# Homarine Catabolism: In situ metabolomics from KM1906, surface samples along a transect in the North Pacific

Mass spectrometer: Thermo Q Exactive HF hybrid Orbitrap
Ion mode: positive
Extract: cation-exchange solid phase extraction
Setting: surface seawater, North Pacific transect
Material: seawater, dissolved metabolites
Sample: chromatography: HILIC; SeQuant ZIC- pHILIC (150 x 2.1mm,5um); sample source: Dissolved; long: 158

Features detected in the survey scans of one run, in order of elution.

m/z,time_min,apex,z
110.072,1.38,2.4e4,-
227.323,1.38,1.9e4,-
170.118,1.38,1.7e4,-
120.081,1.41,1.9e4,-
335.011,1.43,5.8e4,-
554.176,1.43,4.7e4,1
708.512,1.43,4.3e4,-
312.040,1.43,2.3e4,-
209.013,1.43,1.9e4,-
628.194,1.44,3.9e4,1
480.157,1.44,3.9e4,-
389.112,1.44,3.4e4,-
391.073,1.44,3.0e4,-
702.213,1.44,2.9e4,1
463.131,1.44,2.4e4,-
123.055,1.44,2.2e4,-
371.101,1.44,2.1e4,-
776.231,1.44,1.9e4,-
137.057,1.44,1.8e4,-
425.267,1.44,1.7e4,-
259.169,1.44,1.6e4,-
610.184,1.44,1.6e4,-
141.113,1.46,8.2e4,-
150.128,1.46,2.2e4,-
278.903,1.46,1.8e4,-
108.045,1.46,1.8e4,-
223.063,1.47,3.3e4,-
313.176,1.47,2.4e4,-
406.138,1.47,1.7e4,-
536.165,1.49,3.5e4,-
183.030,1.49,1.6e4,-
297.082,1.50,2.5e4,-
172.097,1.50,1.7e4,-
126.074,1.52,2.1e4,-
288.253,1.52,1.6e4,-
246.149,1.53,4.2e4,-
473.265,1.53,2.0e4,-
488.301,1.53,1.7e4,-
280.175,1.55,1.9e4,-
236.164,1.56,2.6e4,-
116.053,1.56,2.2e4,-
268.154,1.56,2.1e4,-
283.165,1.56,1.8e4,-
330.264,1.56,1.8e4,-
343.154,1.56,1.6e4,-
287.178,1.58,3.5e4,-
199.053,1.58,2.5e4,-
316.212,1.60,9.8e4,-
316.188,1.60,4.7e4,-
288.181,1.60,4.2e4,-
250.165,1.60,3.7e4,-
227.102,1.60,2.5e4,-
258.206,1.60,2.3e4,-
256.191,1.60,2.3e4,-
292.223,1.60,2.3e4,-
475.297,1.60,2.1e4,-
251.985,1.60,2.0e4,-
294.952,1.61,6.5e4,-
195.138,1.61,6.4e4,-
171.138,1.61,5.2e4,-
213.148,1.61,3.8e4,-
244.154,1.61,3.7e4,-
335.978,1.61,3.6e4,-
228.149,1.61,3.2e4,-
286.201,1.61,2.9e4,-
186.185,1.61,2.5e4,-
269.175,1.61,1.7e4,-
230.175,1.63,6.6e4,-
280.212,1.63,4.4e4,-
140.011,1.63,4.1e4,-
199.133,1.63,3.3e4,-
153.127,1.63,3.0e4,-
221.154,1.63,3.0e4,-
253.179,1.63,2.9e4,-
274.165,1.63,2.5e4,-
302.196,1.63,2.2e4,-
243.123,1.63,2.0e4,-
181.122,1.64,1.0e5,-
235.154,1.64,8.4e4,-
178.986,1.64,3.6e4,-
272.143,1.64,3.2e4,-
147.080,1.64,3.2e4,-
246.133,1.64,2.7e4,-
177.091,1.64,2.4e4,-
270.206,1.64,1.9e4,-
214.984,1.64,1.7e4,-
191.164,1.66,1.1e5,-
202.144,1.66,9.0e4,-
252.180,1.66,6.6e4,-
255.159,1.66,4.8e4,-
229.072,1.66,4.3e4,-
157.122,1.66,3.9e4,-
228.159,1.66,3.8e4,-
119.086,1.66,3.5e4,-
155.047,1.66,3.2e4,-
266.196,1.66,3.1e4,-
213.112,1.66,2.6e4,-
261.110,1.66,1.8e4,-
95.050,1.67,1.1e5,-
111.081,1.67,8.8e4,-
192.138,1.67,7.6e4,-
300.217,1.67,7.2e4,-
261.121,1.67,6.1e4,-
261.143,1.67,5.6e4,-
221.138,1.67,5.0e4,-
237.091,1.67,4.9e4,-
113.060,1.67,3.9e4,-
255.101,1.67,3.9e4,-
313.996,1.67,3.8e4,-
237.185,1.67,2.9e4,-
260.186,1.67,2.9e4,-
216.123,1.67,2.8e4,-
300.159,1.67,2.7e4,-
391.961,1.67,2.6e4,-
211.169,1.67,2.6e4,-
249.185,1.67,2.3e4,-
260.222,1.67,2.2e4,-
126.128,1.67,1.8e4,-
173.081,1.69,1.1e5,-
188.128,1.69,9.5e4,-
171.102,1.69,8.6e4,-
141.113,1.69,7.8e4,-
274.201,1.69,6.4e4,-
147.101,1.69,6.3e4,-
362.169,1.69,5.5e4,1
252.217,1.69,5.2e4,-
238.165,1.69,4.9e4,-
225.148,1.69,4.5e4,-
155.070,1.69,4.5e4,-
105.045,1.69,4.1e4,-
186.091,1.69,3.9e4,-
346.222,1.69,3.9e4,-
209.117,1.69,3.8e4,-
172.169,1.69,3.5e4,-
250.051,1.69,3.4e4,-
249.170,1.69,3.3e4,-
229.143,1.69,2.8e4,-
215.164,1.69,2.5e4,-
214.180,1.69,2.4e4,-
302.232,1.69,2.2e4,-
241.144,1.69,1.6e4,-
262.165,1.71,8.8e4,-
123.081,1.71,8.3e4,-
183.138,1.71,7.5e4,-
197.154,1.71,6.1e4,-
105.070,1.71,4.7e4,-
268.212,1.71,4.6e4,-
235.169,1.71,4.1e4,-
177.148,1.71,3.9e4,-
159.030,1.71,3.4e4,-
129.091,1.71,3.4e4,-
296.243,1.71,3.3e4,-
239.164,1.71,3.2e4,-
288.289,1.71,3.1e4,-
246.206,1.71,2.3e4,-
173.128,1.71,2.1e4,-
227.200,1.71,1.8e4,-
115.076,1.72,9.4e4,-
101.096,1.72,7.7e4,-
83.086,1.72,7.0e4,-
151.112,1.72,6.3e4,-
188.107,1.72,5.8e4,-
157.086,1.72,4.4e4,-
177.112,1.72,4.4e4,-
199.169,1.72,3.5e4,-
148.097,1.72,3.5e4,-
77.039,1.72,3.3e4,-
120.081,1.72,3.1e4,-
680.481,1.72,2.8e4,-
202.180,1.72,2.6e4,-
145.122,1.72,2.5e4,-
160.023,1.72,2.4e4,-
99.044,1.72,2.3e4,-
223.169,1.72,2.1e4,-
228.196,1.74,1.1e5,-
97.065,1.74,9.1e4,-
178.123,1.74,5.7e4,-
93.070,1.74,5.5e4,-
151.096,1.74,3.9e4,-
268.154,1.74,3.9e4,-
170.154,1.74,3.6e4,-
273.253,1.74,3.1e4,-
227.128,1.74,3.0e4,-
150.027,1.74,2.8e4,-
203.106,1.74,2.3e4,-
204.102,1.75,9.8e4,-
208.154,1.75,9.4e4,-
223.096,1.75,6.6e4,-
168.138,1.75,5.5e4,-
181.105,1.75,3.6e4,-
73.077,1.75,3.4e4,-
106.053,1.75,3.4e4,-
169.133,1.75,3.1e4,-
193.122,1.75,3.0e4,-
232.190,1.75,2.9e4,-
332.186,1.75,2.7e4,-
179.107,1.75,2.6e4,-
256.166,1.75,2.3e4,-
240.181,1.75,2.3e4,-
106.065,1.75,2.1e4,-
